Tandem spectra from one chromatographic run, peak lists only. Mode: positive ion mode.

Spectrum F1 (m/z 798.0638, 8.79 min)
mass           intensity %
175.1255       21.2
184.8887       30.4
226.9535       45.2
252.8763       23.0
262.1927       26.7
291.7153       21.2
366.1420       27.7
403.2642       20.7
563.3813       28.1
719.4878       24.0
737.5032       24.0
748.4941       41.9
777.5381       100.0
778.0351       79.2
778.5278       24.4
794.0342       51.6
794.3791       29.5
794.5480       40.1
795.4579       24.0
795.5440       90.3
796.5493       57.6
798.0609       29.0

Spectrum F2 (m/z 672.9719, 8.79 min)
mass           intensity %
90.9749        11.4
97.0989        11.4
99.0813        19.1
128.9550       14.1
132.9872       12.7
173.0242       13.4
203.0047       17.4
256.1634       12.4
337.1084       36.1
507.1580       12.4
630.8266       12.4
640.9828       14.7
652.4363       13.4
653.9595       20.7
656.8815       15.7
669.4351       100.0
669.6154       13.7
669.9294       46.5
670.4377       54.2
670.9539       14.1
670.9849       15.1
672.9809       24.7

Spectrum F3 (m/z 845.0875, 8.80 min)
mass           intensity %
226.9517       19.1
294.9467       8.2
298.9693       8.6
302.2119       8.4
365.1350       45.2
814.5519       44.7
815.0323       8.8
815.5648       66.5
816.0669       60.7
816.5595       30.3
822.2374       15.4
822.5654       9.3
822.9068       9.5
840.9202       8.8
841.2458       8.9
841.5730       24.4
841.8951       11.6
842.2535       9.3
842.5883       12.8
843.1057       11.4
843.5715       32.8
845.0822       100.0

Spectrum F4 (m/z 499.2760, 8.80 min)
mass           intensity %
90.9756        42.5
101.0693       9.4
158.9658       15.9
184.8858       15.0
226.9503       100.0
228.9697       13.0
256.9160       10.3
267.0622       10.3
275.1282       8.0
284.7815       7.7
284.8156       16.8
303.8305       11.2
362.9193       12.4
365.1313       8.3
382.7013       8.3
382.7827       8.6
399.2458       12.4
406.1665       8.3
455.3133       17.4
457.2676       10.0
496.5647       24.5
499.2733       48.7

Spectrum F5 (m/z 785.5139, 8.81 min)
mass           intensity %
87.0450        6.6
117.0911       2.9
157.1064       2.1
158.9641       3.1
175.1339       1.9
200.1226       4.0
226.9492       4.6
252.8717       2.1
365.1400       6.6
481.9341       2.2
515.3134       2.3
756.9897       2.4
762.5096       4.5
763.0098       3.5
763.5053       2.5
763.8426       2.2
782.4901       2.4
782.6788       1.8
782.8540       2.0
783.0445       7.5
783.5314       15.3
785.5154       100.0

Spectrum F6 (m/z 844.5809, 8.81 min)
mass           intensity %
200.9463       6.0
352.8029       5.9
362.9268       3.7
365.1369       19.7
366.1310       6.0
599.1880       4.0
800.5222       3.7
814.5541       8.0
815.5696       19.9
816.0748       6.5
816.5632       8.9
822.5664       3.7
822.9048       6.4
840.8913       4.4
841.2269       8.7
841.5651       20.9
841.9027       5.4
842.0962       7.8
842.2525       4.9
842.5993       8.3
842.9197       5.5
844.5852       100.0

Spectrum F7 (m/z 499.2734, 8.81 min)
mass           intensity %
87.0430        6.2
90.9759        28.3
101.0687       5.1
158.9623       14.8
184.8893       15.6
226.9499       100.0
227.9529       8.2
252.8729       7.4
294.9465       17.5
320.8614       5.7
346.7764       5.3
362.9236       8.2
374.9684       5.3
388.8564       8.4
430.8429       7.0
430.9271       6.4
456.8577       6.2
495.8017       5.3
496.5862       9.0
497.3171       10.3
497.3834       14.4
499.2755       42.1

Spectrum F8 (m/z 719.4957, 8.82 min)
mass           intensity %
90.9731        5.5
152.0740       4.4
158.9647       7.0
184.8903       6.0
206.1401       8.6
226.9511       16.4
260.8669       4.6
284.8146       6.5
293.1888       5.6
294.2101       5.3
326.8793       4.6
335.1857       3.9
346.7803       9.3
379.9195       7.3
404.7521       5.6
450.9524       3.9
712.4672       5.7
716.5189       3.9
716.6663       5.0
717.0051       6.0
717.4891       5.0
719.4977       100.0

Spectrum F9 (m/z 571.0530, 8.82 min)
mass           intensity %
132.9886       8.7
184.8912       20.8
189.1113       7.9
200.9546       10.4
216.9202       12.7
229.1417       8.2
267.2880       7.2
271.1481       6.9
294.9475       8.2
298.9805       10.2
302.2209       7.9
336.9266       9.9
354.8016       8.9
454.8803       7.4
467.3049       7.2
482.7655       8.9
551.3812       7.4
551.7036       7.9
567.4578       7.4
567.8618       11.9
569.4409       12.9
571.0542       100.0

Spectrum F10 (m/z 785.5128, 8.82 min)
mass           intensity %
87.0436        3.1
88.0431        0.9
203.1256       1.9
226.9502       2.7
229.1401       1.2
243.9423       1.1
313.1943       1.4
316.2026       1.3
734.0150       1.0
762.5071       4.7
763.0156       3.8
763.5022       1.8
763.8468       1.5
764.1731       1.7
764.5113       1.1
782.5724       1.1
782.8546       1.0
783.0370       11.0
783.1970       1.4
783.5417       11.6
783.8539       1.2
785.5138       100.0

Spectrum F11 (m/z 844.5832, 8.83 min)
mass           intensity %
90.9735        1.4
117.0909       1.5
159.1406       1.7
200.9520       2.3
226.9500       5.9
365.1319       2.6
795.5380       1.3
808.0056       1.8
815.5641       5.2
816.0670       3.7
822.2479       2.4
822.9175       3.0
823.7207       1.7
840.9072       3.9
841.5806       9.2
841.9141       5.8
842.0752       3.0
842.1104       3.6
842.2527       2.6
842.5312       1.7
842.6141       5.6
844.5826       100.0

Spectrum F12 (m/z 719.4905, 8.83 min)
mass           intensity %
80.9438        3.7
81.0300        2.8
87.0452        4.5
157.1203       4.0
158.9640       3.4
182.8955       4.1
184.8843       4.6
226.9494       2.7
241.1064       3.0
242.8466       3.1
310.8480       6.0
337.1035       3.5
359.2014       3.0
380.8195       3.5
388.8529       4.2
415.9440       5.6
446.7596       3.1
493.6600       2.7
582.7808       3.1
650.8028       2.7
699.9930       2.8
719.4954       100.0

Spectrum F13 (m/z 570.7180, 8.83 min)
mass           intensity %
117.0870       4.0
158.9676       5.9
175.0324       4.4
259.8202       4.0
283.1354       3.7
283.8810       3.5
287.1843       4.4
293.2002       3.5
296.9409       3.8
300.1299       3.5
337.1126       4.4
410.2791       3.8
419.4786       3.9
432.9679       3.9
522.7950       4.2
535.3898       4.9
535.6915       3.9
554.3505       4.9
567.3625       11.6
568.3923       6.6
568.5634       6.1
570.7169       100.0

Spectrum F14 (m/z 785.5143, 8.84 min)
mass           intensity %
87.0436        4.7
117.0908       0.8
184.8852       0.7
203.1319       0.7
226.9517       1.9
229.1409       1.8
287.1845       0.7
337.1006       0.9
365.1373       1.2
415.2299       0.7
589.3615       0.9
733.4918       1.6
733.9922       1.2
734.4810       1.1
740.0109       0.9
762.5156       4.5
763.0136       2.1
763.5135       1.5
764.1885       1.5
783.0360       9.2
783.5389       12.5
785.5147       100.0

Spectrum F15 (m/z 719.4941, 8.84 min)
mass           intensity %
87.0468        2.3
99.0816        2.8
158.9666       6.1
177.1167       4.2
182.8901       2.3
184.8849       7.3
215.1597       2.8
264.1744       6.2
296.1899       3.0
351.2305       2.9
352.9050       3.3
447.8969       2.9
455.3114       2.4
514.7853       2.6
532.6501       2.4
568.8760       2.8
653.3696       2.2
660.4041       3.5
717.0146       7.9
717.1014       2.2
717.5289       6.5
719.4958       100.0

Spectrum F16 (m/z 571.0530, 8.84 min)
mass           intensity %
81.0294        3.3
171.0991       2.5
175.1435       2.9
197.1358       3.2
209.0433       4.5
226.9626       3.6
240.2673       3.2
255.1600       2.4
311.3117       5.5
313.2901       2.4
353.2443       3.0
447.3029       2.8
463.9173       3.6
482.7495       3.0
540.5666       3.6
551.0391       3.4
551.7261       3.5
567.3535       2.5
567.8787       2.9
568.8929       2.8
569.3067       5.6
571.0527       100.0

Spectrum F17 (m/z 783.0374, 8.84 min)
mass           intensity %
87.0445        87.4
117.0904       17.5
184.8886       27.3
203.1262       19.9
226.9507       49.7
229.1490       16.3
243.9468       25.1
261.1595       19.9
287.1856       25.5
341.1867       17.8
531.3190       16.6
647.3809       16.0
733.9881       19.0
739.5146       18.4
762.5126       100.0
763.0104       73.3
763.5121       46.0
764.5256       17.5
779.5336       16.3
780.5172       19.3
781.5344       23.0
783.0344       100.0

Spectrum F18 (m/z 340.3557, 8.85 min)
mass           intensity %
79.0555        6.4
97.0605        4.4
114.0869       3.6
157.0241       4.5
158.9640       4.2
163.0741       8.5
175.9465       3.5
204.9878       3.6
229.1959       3.5
313.7627       4.2
314.0557       2.9
322.2520       3.1
322.3396       4.2
337.1036       3.3
337.1990       4.2
338.1096       30.7
338.2461       3.8
338.3449       6.5
340.3585       100.0

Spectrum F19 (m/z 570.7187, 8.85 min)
mass           intensity %
117.0854       2.8
177.0903       1.6
184.8871       1.8
186.1253       2.9
215.1422       3.6
226.9498       3.4
247.8338       1.5
267.1770       1.9
307.2043       1.5
336.9279       1.8
354.8965       3.0
367.8035       1.5
456.8344       1.6
457.9797       1.7
544.2542       1.8
567.3140       1.7
567.4186       2.9
567.6234       1.6
568.3754       4.7
568.4316       1.6
568.5576       1.6
570.7175       100.0

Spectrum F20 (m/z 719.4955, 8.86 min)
mass           intensity %
81.0282        1.9
87.0435        2.4
158.9656       3.7
206.1369       3.3
226.9528       2.2
235.1576       1.8
306.2760       2.1
325.0723       1.8
345.2367       2.4
365.9980       2.5
396.9251       1.8
446.7101       2.3
516.7870       2.1
582.6751       1.8
636.9550       2.3
648.4459       2.1
706.8754       2.2
716.1675       1.9
717.0223       4.7
717.4744       3.1
717.5228       5.5
719.4951       100.0

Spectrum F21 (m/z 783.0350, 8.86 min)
mass           intensity %
87.0441        48.6
203.1187       9.7
226.9485       26.2
227.1303       14.6
252.8789       11.8
294.3145       8.0
341.1949       13.7
591.3700       9.5
717.5189       10.6
719.5273       8.4
733.4962       42.8
733.9840       9.1
740.0156       8.7
757.5300       8.2
762.5078       100.0
763.0144       53.9
763.5120       25.0
764.0024       10.0
779.5291       15.7
779.5884       10.6
780.5190       16.8
783.0328       54.1

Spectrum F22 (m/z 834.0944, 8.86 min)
mass           intensity %
117.0912       100.0
157.1036       20.9
175.1299       33.3
184.8901       15.7
186.1245       17.3
215.1454       27.4
226.9522       78.1
244.1676       30.4
273.1895       17.7
293.2007       17.3
302.7108       22.5
362.9272       20.3
505.3460       18.3
621.4208       23.5
679.4542       19.9
737.5120       17.3
778.5280       18.3
800.5610       21.9
801.0352       24.5
802.0333       16.3
830.0585       16.0
832.5496       23.2

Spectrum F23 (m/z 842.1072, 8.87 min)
mass           intensity %
158.9617       8.5
175.1311       16.7
226.9536       13.8
302.2052       12.1
313.1985       8.3
365.1384       9.4
389.2492       8.1
447.2991       10.0
505.3343       12.5
563.3798       8.5
566.8873       9.4
621.4160       18.4
679.4614       7.9
738.5027       9.0
756.4955       7.5
756.9849       7.0
793.5263       7.7
822.5652       16.8
822.9050       6.9
823.2499       6.9
833.5940       7.0
842.1024       100.0

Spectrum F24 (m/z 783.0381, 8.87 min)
mass           intensity %
87.0449        20.2
145.0867       20.9
203.1292       12.4
226.9504       14.7
252.8752       11.9
258.1677       11.2
365.1157       10.1
591.3560       12.8
710.9818       20.6
733.4676       10.3
733.5087       12.8
733.9950       25.5
739.5002       17.4
762.5151       64.9
763.0223       76.8
763.5090       26.4
779.4659       13.1
779.5299       17.7
780.5435       12.2
781.0629       13.3
781.5196       11.2
783.0406       100.0

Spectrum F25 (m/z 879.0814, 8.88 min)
mass           intensity %
226.9515       7.7
269.8641       3.9
270.9767       3.7
331.7371       4.1
337.1116       4.1
405.8540       3.2
505.3277       4.1
587.5414       3.8
784.9407       3.5
822.2349       3.6
822.5646       4.1
823.2327       5.6
843.5804       8.6
844.3542       3.2
844.5858       100.0
844.9792       4.0
845.0844       84.3
845.5826       34.5
846.1030       17.1
846.5864       3.6
875.5430       3.5
875.5763       4.8

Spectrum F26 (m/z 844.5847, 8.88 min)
mass           intensity %
233.1716       0.6
273.1826       0.6
389.2535       0.5
445.2777       0.5
505.3375       0.6
563.3727       0.6
679.4682       0.5
834.0997       0.6
841.2393       1.0
841.5855       1.5
841.9323       0.9
842.1073       4.5
842.2620       1.4
842.6086       5.8
844.5844       100.0

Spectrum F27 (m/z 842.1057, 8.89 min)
mass           intensity %
117.0908       31.5
157.1012       19.2
175.1350       14.3
226.9548       27.2
233.1746       15.6
331.2112       20.3
389.2462       20.7
429.2736       13.4
430.9138       13.8
447.2922       34.4
503.3222       24.1
505.3357       27.3
563.3737       21.4
619.4037       24.1
621.4247       25.7
677.4448       14.3
679.4694       20.1
737.4949       16.7
795.5370       21.0
822.9322       14.0
839.5889       20.7
842.1130       100.0

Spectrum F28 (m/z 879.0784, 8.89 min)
mass           intensity %
90.9753        3.8
136.8510       3.8
158.9652       4.0
184.8875       7.7
217.1106       3.5
226.9515       12.5
291.2285       3.5
362.9333       4.6
643.1459       3.3
823.6210       3.8
843.5870       8.3
844.0735       8.9
844.5830       100.0
844.9351       4.0
845.0040       5.8
845.0854       83.4
845.1771       3.6
845.5885       53.6
846.0931       25.4
846.5927       7.7
847.0754       4.6
879.0727       3.6

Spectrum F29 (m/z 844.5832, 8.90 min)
mass           intensity %
117.0914       0.8
175.1292       0.6
389.2586       0.5
505.3345       0.8
563.3790       0.7
621.4141       0.6
679.4557       0.9
737.4988       0.9
834.1023       0.6
841.0959       0.6
841.5719       1.0
841.9138       0.8
842.1062       5.4
842.6091       4.9
844.5838       100.0

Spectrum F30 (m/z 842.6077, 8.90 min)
mass           intensity %
117.0917       18.2
175.1313       13.4
186.1237       14.6
226.9525       16.8
233.1763       13.8
389.2468       11.6
447.2925       30.8
505.3345       39.6
561.3622       22.0
563.3818       29.8
621.4157       34.9
677.4475       15.6
679.4573       26.9
680.4642       12.0
737.5002       21.9
795.5519       20.3
796.5497       13.0
840.1359       12.4
840.5928       12.7
840.8925       13.3
841.0954       13.9
842.6047       100.0

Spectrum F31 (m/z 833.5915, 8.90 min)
mass           intensity %
81.0318        31.1
87.0428        35.8
99.0808        39.5
101.0975       49.8
115.0748       42.8
117.0896       85.0
175.1329       57.2
186.1263       40.5
226.9511       76.3
244.1643       92.3
273.1864       37.8
302.2068       74.9
302.7074       44.5
331.2254       50.1
447.2973       61.9
505.3375       61.2
563.3669       45.5
621.4214       60.5
795.5358       60.2
829.5579       93.7
830.0576       100.0
830.5681       61.2

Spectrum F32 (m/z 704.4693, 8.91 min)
mass           intensity %
157.1108       3.6
158.9588       5.3
206.1392       4.4
226.9529       24.4
285.8175       3.9
352.7990       4.8
362.9223       5.5
365.1349       13.4
392.0459       3.1
430.9077       10.6
435.4411       3.1
498.9045       3.8
529.9346       3.8
566.8912       4.3
669.4269       3.8
669.9504       3.2
681.9741       8.4
700.4841       3.4
700.9716       3.6
701.9937       7.3
702.5005       7.0
704.4702       100.0

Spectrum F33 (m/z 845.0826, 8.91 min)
mass           intensity %
447.2897       0.7
505.3362       0.6
563.3776       0.9
679.4622       0.8
841.5814       0.9
842.1043       6.0
842.5987       5.4
843.1044       3.1
843.5741       10.4
845.0838       100.0

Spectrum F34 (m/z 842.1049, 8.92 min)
mass           intensity %
99.0777        11.6
175.1306       10.5
226.9513       15.5
255.1520       10.4
271.1528       11.7
331.2125       12.0
360.2470       9.4
362.9246       11.0
389.2535       20.7
447.2969       21.8
505.3272       16.8
563.3778       21.0
621.4210       24.4
677.4426       9.6
679.4566       26.5
680.4631       9.3
735.4808       9.3
737.5146       19.0
793.5272       10.6
795.5408       14.3
796.5493       12.4
842.1046       100.0

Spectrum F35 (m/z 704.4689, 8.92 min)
mass           intensity %
146.9140       2.5
157.1219       4.5
158.9621       5.5
184.8896       3.0
200.9483       2.1
206.1447       2.3
226.9522       19.1
242.9165       2.4
264.1763       3.0
365.1359       15.3
430.9092       10.6
603.9138       2.6
631.4224       2.6
652.9553       4.5
681.4747       3.8
681.9725       2.8
682.0303       2.4
700.7611       2.3
701.4838       3.8
701.9822       4.1
702.4885       6.8
704.4681       100.0

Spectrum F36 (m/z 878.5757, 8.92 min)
mass           intensity %
117.0992       2.2
158.9622       2.7
226.9436       2.7
227.9535       2.4
410.8523       2.1
823.2435       2.3
837.0704       3.0
843.5739       9.9
844.0781       7.2
844.5004       3.2
844.5813       100.0
844.9880       2.9
845.0820       95.3
845.3956       2.2
845.5826       50.0
846.0942       19.7
846.1871       2.1
846.5822       5.6
846.8146       2.9
855.5808       2.2
875.5568       3.5
876.5721       2.8

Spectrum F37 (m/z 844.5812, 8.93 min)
mass           intensity %
117.0895       0.8
244.1637       0.5
447.2953       0.8
563.3766       0.5
621.4165       0.8
679.4606       0.6
841.5870       1.2
841.9141       0.7
842.1002       4.6
842.2445       0.6
842.6011       5.1
844.5824       100.0

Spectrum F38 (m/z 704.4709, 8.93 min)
mass           intensity %
87.0430        5.7
184.8862       7.4
206.1422       3.8
226.9223       3.1
226.9507       20.9
264.1833       4.6
274.1700       3.3
362.9222       3.8
365.1325       12.5
430.9121       11.7
498.8931       3.9
665.9569       3.3
669.4377       3.4
670.4331       3.4
677.0859       3.4
681.4760       7.0
681.9583       3.2
700.4622       3.3
701.9929       10.0
702.5016       5.1
702.5433       4.2
704.4694       100.0

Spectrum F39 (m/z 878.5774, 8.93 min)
mass           intensity %
226.9501       2.5
721.2851       2.5
822.2372       2.0
843.5702       9.7
843.7331       2.8
844.0717       12.6
844.4496       2.7
844.5812       100.0
844.9933       3.4
845.0852       95.7
845.4838       2.2
845.5871       43.3
846.0842       18.5
846.5178       2.1
846.5859       8.5
874.6171       2.1
875.1176       3.3
875.5876       3.3

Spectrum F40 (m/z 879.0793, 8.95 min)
mass           intensity %
90.9763        2.9
158.9665       2.1
197.1205       2.0
200.9578       2.2
226.9497       3.0
822.2346       2.2
822.5800       2.2
843.5783       7.0
843.9825       2.1
844.0881       8.8
844.5836       100.0
845.0840       79.3
845.2999       2.2
845.5861       42.8
846.0928       11.2
846.5853       5.4
879.0753       3.8

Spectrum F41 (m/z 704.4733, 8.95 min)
mass           intensity %
90.9764        6.4
99.0611        3.5
158.9629       7.3
177.1264       4.1
184.8835       3.5
200.9566       3.5
218.9203       3.3
226.9516       22.4
227.9575       4.8
346.7819       3.8
365.1314       12.5
369.2304       4.3
430.9123       13.1
631.9453       3.7
669.9446       4.5
681.4579       8.3
681.9698       6.2
701.4794       4.1
702.1390       3.9
702.4933       6.0
702.9474       3.2
704.4717       100.0

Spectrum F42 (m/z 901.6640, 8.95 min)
mass           intensity %
158.9621       4.1
184.8862       2.7
226.9505       21.9
326.9095       3.2
362.9211       5.3
461.4856       3.3
560.5004       2.9
566.9050       3.0
587.5511       100.0
588.1292       3.4
588.5551       31.1
589.5573       8.5
603.4000       2.9
705.4476       2.9
814.5421       5.3
816.0585       5.7
830.4862       3.1
899.2513       3.7
899.6631       5.8
899.7217       3.4
899.9786       8.4
901.6769       5.0

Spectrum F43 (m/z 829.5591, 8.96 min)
mass           intensity %
87.0439        6.1
99.0794        5.5
101.0948       4.7
117.0908       12.4
157.1235       4.3
175.1322       8.8
215.1420       7.5
226.9522       5.7
244.1649       8.2
273.1834       11.3
302.2062       5.1
389.2636       5.1
447.2874       4.8
505.3319       6.5
563.3828       5.1
621.4191       5.9
806.5521       5.8
807.0618       8.5
807.5617       4.9
827.0881       4.4
827.5845       6.5
829.5590       100.0

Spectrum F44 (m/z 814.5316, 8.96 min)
mass           intensity %
87.0427        9.1
158.9592       5.5
175.1380       3.5
184.8886       3.7
226.9529       6.1
337.0970       6.4
341.1907       2.7
427.9731       2.8
439.2922       2.9
587.5487       4.0
705.4420       2.9
763.8607       3.6
785.9954       3.8
786.5251       4.2
791.5291       14.9
792.0318       7.4
792.5322       3.6
811.6215       2.8
812.0729       5.2
812.4961       3.1
812.5664       14.6
814.5386       100.0

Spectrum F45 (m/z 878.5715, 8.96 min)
mass           intensity %
132.9867       2.3
183.0081       2.1
184.8895       3.0
216.9208       2.2
226.9470       7.3
337.1086       2.2
430.9100       4.7
843.5985       6.2
844.0681       9.1
844.4553       5.0
844.5831       100.0
844.9039       3.3
845.0906       75.3
845.5851       39.6
846.0928       8.9
846.4180       3.2
846.5944       4.2
874.1113       3.2
874.6230       5.5
875.2516       2.4
876.6732       2.2
878.5666       3.0

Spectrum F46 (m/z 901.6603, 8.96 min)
mass           intensity %
158.9636       4.7
216.9235       4.6
226.9523       16.3
337.1035       10.6
346.7847       3.9
362.9290       7.3
430.9126       4.3
586.6890       3.0
587.4166       2.9
587.5478       100.0
588.4959       2.5
588.5496       28.3
589.5516       8.9
814.5383       3.7
815.5511       4.2
879.0856       2.9
880.9424       5.1
897.1346       2.5
898.4343       2.4
898.9476       2.5
899.6455       3.4
899.9481       5.1

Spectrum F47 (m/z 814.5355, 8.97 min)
mass           intensity %
81.0320        1.1
87.0445        1.9
200.1210       1.0
203.1282       2.5
226.9535       3.7
337.1067       1.9
467.3134       1.0
475.2791       1.1
762.4957       0.9
763.0140       1.1
768.5314       1.0
769.0200       0.9
791.5375       6.1
792.0269       3.7
792.4957       1.2
793.0398       1.6
811.5926       0.9
812.0599       12.8
812.3913       1.1
812.5602       11.5
812.9884       1.8
814.5345       100.0

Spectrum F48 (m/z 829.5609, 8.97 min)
mass           intensity %
87.0422        2.2
99.0817        2.6
117.0923       5.0
175.1314       2.3
186.1209       3.4
215.1428       3.4
226.9479       5.2
244.1667       4.6
273.1866       4.9
313.1983       2.6
447.2927       3.6
505.3407       3.3
563.3778       2.8
621.4181       2.4
795.5484       2.4
806.5545       6.1
807.0544       4.8
807.5626       3.9
827.0931       4.7
827.5856       3.8
828.0505       2.3
829.5607       100.0

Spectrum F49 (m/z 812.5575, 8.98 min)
mass           intensity %
81.0307        14.6
87.0466        50.2
124.0840       10.9
158.9639       21.8
203.1302       10.9
226.9527       38.6
229.1391       13.9
249.1544       16.1
267.1719       10.2
336.9553       11.4
337.1006       15.1
457.2745       14.6
587.5507       18.3
763.0153       15.8
769.0328       19.6
791.5288       100.0
792.0372       39.6
792.5446       21.0
793.0618       13.9
809.0608       24.8
809.5425       26.0
812.5659       65.8

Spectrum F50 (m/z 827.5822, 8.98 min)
mass           intensity %
99.0776        25.9
117.0911       73.2
158.9675       46.8
159.1307       24.9
185.1198       39.0
216.9251       40.5
226.9532       78.5
427.2708       28.8
447.2880       21.9
533.3309       30.2
587.5457       39.0
621.4184       22.4
737.4932       25.9
806.5542       100.0
807.0584       67.3
807.5623       62.5
823.5698       64.9
823.9260       31.2
825.0310       25.9
825.5381       23.4
826.0696       38.5
827.5854       80.0

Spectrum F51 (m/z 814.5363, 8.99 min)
mass           intensity %
81.0325        0.9
87.0453        4.6
157.1045       0.7
200.1221       0.7
203.1273       1.0
226.9496       1.2
229.1427       0.8
337.1038       1.0
341.1984       0.9
362.9379       0.8
762.5284       1.0
763.4724       1.1
769.0412       1.1
785.5189       1.1
791.5386       5.4
792.0334       3.1
792.5415       2.1
811.5690       0.9
811.7520       0.8
812.0603       14.3
812.5598       9.6
814.5399       100.0

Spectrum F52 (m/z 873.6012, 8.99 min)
mass           intensity %
226.9510       34.4
362.9208       4.7
430.9074       7.1
498.8960       4.4
533.2484       5.5
534.2631       5.5
566.8806       6.7
593.2751       10.9
712.7841       4.5
737.4827       4.3
793.0850       4.2
843.5886       5.8
844.0720       6.6
844.5816       40.9
845.0820       47.8
845.5843       17.3
853.5928       4.7
859.9995       4.6
870.1168       5.1
871.5766       9.7
871.6147       12.9
873.6004       100.0

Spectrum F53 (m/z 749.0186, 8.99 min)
mass           intensity %
90.9782        15.1
108.9728       6.6
157.1191       6.8
158.9594       7.4
166.0926       6.4
177.0168       8.4
187.0874       6.6
206.1431       7.0
226.9507       11.9
243.9521       7.2
325.0690       6.4
337.1059       6.4
452.2772       7.2
474.9491       6.2
583.8825       6.2
592.8144       6.4
594.3378       6.2
745.5007       22.1
745.6056       8.2
746.0364       6.8
747.4944       10.8
749.0128       100.0

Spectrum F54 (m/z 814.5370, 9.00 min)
mass           intensity %
81.0323        0.7
87.0441        3.0
101.0985       0.7
157.1213       0.8
184.8936       0.9
226.9499       1.2
229.1425       0.9
249.1547       0.6
287.1891       0.9
299.1478       0.9
762.5019       1.2
763.0165       1.6
768.5164       0.8
785.5128       0.7
791.5364       5.6
792.0323       5.5
792.5375       2.3
793.0334       1.1
812.0622       11.7
812.5601       8.6
812.9526       0.8
814.5372       100.0

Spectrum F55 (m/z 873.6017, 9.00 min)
mass           intensity %
87.0442        3.2
175.1373       4.4
217.1044       3.5
226.9500       11.5
294.9559       3.7
362.9221       3.2
430.9132       4.9
533.2509       3.7
566.8752       4.9
593.2797       9.7
620.4056       2.6
634.8790       2.8
844.0781       5.7
844.4343       3.3
844.5900       22.0
845.0776       14.5
845.5854       5.3
870.6015       3.1
871.1185       6.0
871.5804       8.3
871.6176       12.8
873.6064       100.0

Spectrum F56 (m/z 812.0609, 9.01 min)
mass           intensity %
87.0443        48.8
184.8875       14.5
216.9191       12.1
226.9510       23.9
255.1586       16.4
258.1635       17.2
261.1679       10.9
284.1596       12.1
341.1859       17.4
587.5483       15.2
710.4900       13.0
762.5120       21.7
763.0057       31.6
763.5044       19.3
768.5261       18.4
780.8592       15.7
791.5370       100.0
792.0308       57.7
792.5269       46.4
793.0258       24.4
808.0613       11.4
809.5819       21.5

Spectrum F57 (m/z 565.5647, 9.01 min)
mass           intensity %
81.0309        4.6
158.9644       13.3
184.8862       10.7
226.9515       36.1
281.2952       18.6
282.2795       100.0
283.2867       18.4
284.8181       5.5
299.2997       13.1
300.3105       12.2
309.3249       15.3
310.3104       82.0
311.3151       27.9
312.3226       9.9
327.3351       15.6
362.9213       11.1
409.2697       6.1
430.9135       10.8
562.3254       6.5
562.3945       5.3
563.3713       10.6
565.5707       85.9

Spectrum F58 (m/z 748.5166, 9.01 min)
mass           intensity %
90.9744        3.2
107.9615       4.0
200.1322       4.9
226.9493       9.5
243.9471       4.1
294.9097       3.3
310.8329       3.1
337.1069       3.4
374.7988       3.4
582.7913       3.6
614.8246       3.2
704.5712       3.6
725.4877       3.2
744.8380       6.5
745.1638       10.7
745.3995       3.4
745.5010       7.7
746.5239       5.6
746.5672       3.9
746.6404       3.4
746.9670       5.5
748.5167       100.0

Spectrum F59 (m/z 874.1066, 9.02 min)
mass           intensity %
226.9527       4.6
336.9309       1.7
430.9191       2.7
566.8800       2.1
593.2821       3.5
603.4415       1.5
621.4152       1.7
668.8162       1.5
837.0491       1.1
843.6091       1.3
844.0545       1.5
844.5840       7.9
845.0820       5.6
845.5862       5.3
870.1246       2.4
870.5662       1.6
871.1164       4.4
871.5770       9.0
871.6225       6.4
872.0954       3.0
872.5903       14.4
874.1061       100.0

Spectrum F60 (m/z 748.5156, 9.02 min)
mass           intensity %
90.9776        5.5
157.1262       2.2
226.9528       6.0
252.8726       2.3
284.8177       2.4
395.1375       2.1
446.2706       2.3
462.8142       3.3
474.9267       2.3
597.6182       2.4
705.3825       2.3
723.4157       2.2
727.9987       2.9
728.5361       2.5
740.6499       2.4
744.4924       2.9
745.1586       3.4
745.5164       3.5
745.7485       2.5
746.0281       5.6
746.5418       6.9
748.5151       100.0

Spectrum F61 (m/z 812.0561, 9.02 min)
mass           intensity %
81.0312        21.3
87.0451        24.3
115.0768       9.2
175.1286       10.5
226.9492       12.9
415.2330       10.8
515.3193       10.3
704.9443       10.1
757.6028       9.7
762.5057       18.7
763.0008       19.1
763.5160       20.6
768.5213       12.5
791.5254       95.7
792.0336       85.2
792.5428       47.9
793.0300       21.3
808.5256       10.5
809.0642       10.1
809.5714       14.6
810.0984       13.1
812.0575       100.0

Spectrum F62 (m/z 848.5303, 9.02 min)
mass           intensity %
814.5375       15.3
815.0459       11.4
815.5248       3.5
844.4835       3.6
844.5837       73.1
844.9451       2.5
845.0868       100.0
845.5878       56.4
846.0844       24.6
846.5913       5.1

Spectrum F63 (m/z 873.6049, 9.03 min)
mass           intensity %
117.0884       1.2
175.1343       0.7
200.9505       0.7
226.9509       3.0
233.1838       1.1
326.8810       0.8
362.9219       0.9
389.2644       1.1
498.9013       1.1
566.8861       1.1
593.2786       1.7
679.4656       0.9
785.5126       0.8
844.0606       1.0
844.5835       3.2
845.0746       2.0
870.5640       0.9
870.6183       1.3
871.1249       4.9
871.6269       7.3
872.0447       1.1
873.6046       100.0

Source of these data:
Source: Homo sapiens
MS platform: maXis
Sample: material: feces
Data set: Danone fermentation study
